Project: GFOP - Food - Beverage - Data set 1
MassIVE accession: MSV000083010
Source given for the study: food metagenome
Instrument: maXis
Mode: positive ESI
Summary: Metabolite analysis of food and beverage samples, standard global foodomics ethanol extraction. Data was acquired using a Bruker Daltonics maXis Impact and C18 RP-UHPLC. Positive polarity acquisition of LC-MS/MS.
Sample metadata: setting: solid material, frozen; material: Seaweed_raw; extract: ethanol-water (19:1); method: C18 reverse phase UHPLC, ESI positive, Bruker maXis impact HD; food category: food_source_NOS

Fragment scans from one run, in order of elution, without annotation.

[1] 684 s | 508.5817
506.5655;47,508.5796;1000

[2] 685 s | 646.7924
264.2706;903,351.2356;746,380.2467;828,409.2620;1000
438.2913;746,496.3302;903,621.4252;671

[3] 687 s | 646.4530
264.2625;480,380.2462;492,389.2520;549,409.7695;648
438.2841;1000,467.3049;653,467.8108;590,505.3390;439
525.3553;538,537.4821;555,563.3760;636,621.4136;595

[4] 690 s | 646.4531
264.2689;1000,369.3005;339,380.2489;339,383.3281;410
389.2481;444,409.2700;347,496.3344;402,505.3342;326
525.8542;397,537.4929;439,621.4329;423,643.5688;368

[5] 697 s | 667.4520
380.2480;51,409.2654;58,447.2916;52,621.4183;48
667.4504;1000

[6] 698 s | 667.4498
417.2536;31,438.2799;31,467.3103;40,563.3730;32
667.4509;1000

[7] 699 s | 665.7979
389.2476;458,417.2542;425,438.2867;1000,475.2838;464
621.4229;486,651.4345;905,651.7711;604,663.4640;497

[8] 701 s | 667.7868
99.0790;26,331.2142;22,389.2499;37,409.2675;43
438.2908;26,447.2929;42,467.3121;23,468.3087;20
496.3288;20,505.3407;22,525.3516;20,525.8562;21
563.3743;22,591.3817;22,621.4194;33,651.4404;40
651.7695;42,667.7883;1000

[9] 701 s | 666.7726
117.0913;62,229.1405;70,313.1973;61,409.2668;73
417.2411;56,423.2641;91,438.2932;76,447.2908;89
475.2908;81,481.3000;57,505.3321;83,525.3521;63
621.4196;78,649.4143;84,651.4476;58,651.7646;88
666.7719;1000

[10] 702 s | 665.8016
99.0825;593,380.2492;1000,389.2496;629,409.2657;867
447.2885;956,452.2892;755,453.2934;578,467.3010;733
496.3307;593,563.3748;607,649.4161;733,651.4373;696
652.0984;563,662.7675;889

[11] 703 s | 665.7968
117.0898;608,157.1025;639,186.1237;731,351.2307;631
389.2472;708,409.2746;969,447.3042;723,496.3297;715
563.3682;669,651.7592;1000

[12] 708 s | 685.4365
685.4365;1000

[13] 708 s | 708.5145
383.1456;21,439.2025;102,440.2052;33,495.2666;607
496.2705;194,497.2744;40,551.3296;979,552.3328;385
553.3375;69,607.3923;1000,608.3975;444,609.4034;86
644.5965;38,663.4550;940,664.4591;465,665.4675;92
708.5082;71

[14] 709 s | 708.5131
439.2009;111,440.2115;32,495.2664;768,496.2689;284
497.2686;30,551.3301;1000,552.3339;361,553.3328;70
607.3922;880,608.3958;431,609.3990;82,644.5946;149
645.5878;30,663.4548;860,664.4582;419,665.4613;114
706.4764;28,708.5178;50

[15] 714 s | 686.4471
359.2080;32,389.2561;45,394.2413;23,475.2925;32
496.8336;31,621.4305;30,670.7852;32,671.1178;29
671.4520;32,686.4468;1000

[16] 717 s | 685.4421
476.2988;44,481.8086;48,559.5175;43,615.4959;110
671.1169;53,683.4322;67,685.4399;1000

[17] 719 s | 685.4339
90.9768;44,467.3055;47,559.5200;81,615.4974;1000
616.4359;44,616.5007;398,617.5037;78,621.4230;49
670.7736;58,679.4459;56,685.4341;568

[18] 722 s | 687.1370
389.2518;28,409.2702;33,438.7887;25,447.2911;27
496.3264;24,525.3454;32,615.4963;35,616.5026;53
617.5016;23,685.4355;346,687.1346;1000

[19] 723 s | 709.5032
495.2681;54,607.3906;40,641.4067;41,641.5129;1000
642.5186;551,643.5217;142,686.8007;85,687.1299;70
687.4774;69,705.4778;44,705.7716;46,705.8071;81
706.1424;137,706.4768;116,706.8104;56

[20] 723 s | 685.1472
380.2425;785,423.7604;547,467.3063;727,583.8950;604
615.4941;1000

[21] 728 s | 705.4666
417.2417;57,475.2979;70,533.3397;77,607.3881;62
641.5157;394,690.1425;75,690.4799;67,691.1231;87
705.4669;1000

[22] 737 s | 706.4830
505.3279;46,706.4828;1000

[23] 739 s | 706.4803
551.3303;61,607.3934;59,706.4814;1000

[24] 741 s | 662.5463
383.3186;235,384.3185;96,405.2981;156,411.3444;139
433.3285;81,523.4760;161,524.4648;94,545.4513;125
662.5422;1000

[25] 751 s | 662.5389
239.2380;174,383.3194;401,384.3185;133,405.2947;408
411.3507;109,551.5052;211,552.5074;183,573.4834;134
662.5422;1000

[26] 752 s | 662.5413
355.2831;175,383.3148;348,384.3176;155,405.2947;200
406.2961;108,433.3256;56,551.5020;339,552.5112;112
573.4885;110,574.4954;63,662.5408;1000

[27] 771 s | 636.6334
252.2675;132,264.2694;1000,265.2733;213,282.2777;303
618.6138;87,619.6306;61

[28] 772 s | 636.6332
252.2722;149,253.2745;44,264.2689;1000,265.2752;292
282.2767;237,618.6135;100,619.6218;50
